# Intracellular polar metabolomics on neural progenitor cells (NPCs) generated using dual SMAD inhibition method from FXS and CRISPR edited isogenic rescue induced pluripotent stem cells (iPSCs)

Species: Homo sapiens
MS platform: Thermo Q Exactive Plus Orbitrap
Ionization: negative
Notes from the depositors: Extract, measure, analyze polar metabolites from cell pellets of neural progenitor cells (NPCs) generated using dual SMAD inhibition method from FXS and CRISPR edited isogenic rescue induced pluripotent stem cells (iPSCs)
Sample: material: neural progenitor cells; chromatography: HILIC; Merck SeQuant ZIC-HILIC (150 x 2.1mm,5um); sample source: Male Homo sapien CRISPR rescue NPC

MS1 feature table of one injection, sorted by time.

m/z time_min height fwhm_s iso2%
304.063 7.65 7.1e5 18 -
276.932 7.65 6.0e5 13 -
198.954 7.65 5.3e5 13 -
336.899 7.65 4.3e5 15 17
346.891 7.65 3.8e5 14 44
126.935 7.65 3.5e5 20 -
96.921 7.65 2.9e5 14 -
234.002 7.65 2.5e5 7 -
290.906 7.65 2.3e5 14 -
311.912 7.65 2.2e5 15 -
110.925 7.65 2.1e5 19 -
344.110 7.65 2.0e5 7 -
259.921 7.65 1.8e5 13 -
245.125 7.65 1.7e5 7 -
235.999 7.65 1.4e5 5 -
275.935 7.65 1.4e5 14 -
277.931 7.65 1.1e5 13 -
294.888 7.65 1.1e5 13 -
252.941 7.65 1.1e5 11 -
396.865 7.65 1.0e5 13 -
231.099 7.65 9.4e4 10 -
155.946 7.65 9.0e4 6 -
245.114 7.65 8.2e4 14 -
278.054 7.65 7.8e4 11 -
268.901 7.66 4.8e5 13 -
257.925 7.66 2.5e5 14 -
260.918 7.66 9.4e4 14 -
243.044 7.66 7.3e4 19 -
234.921 7.68 6.7e5 13 -
103.002 7.68 3.6e5 17 -
212.928 7.68 2.9e5 11 -
121.032 7.68 2.7e5 19 -
329.923 7.68 2.7e5 13 -
270.898 7.68 2.3e5 13 -
171.077 7.68 2.1e5 34 -
396.115 7.68 1.6e5 7 -
187.097 7.68 1.6e5 21 -
279.039 7.68 1.6e5 17 -
335.902 7.68 1.2e5 14 -
248.071 7.68 8.3e4 7 -
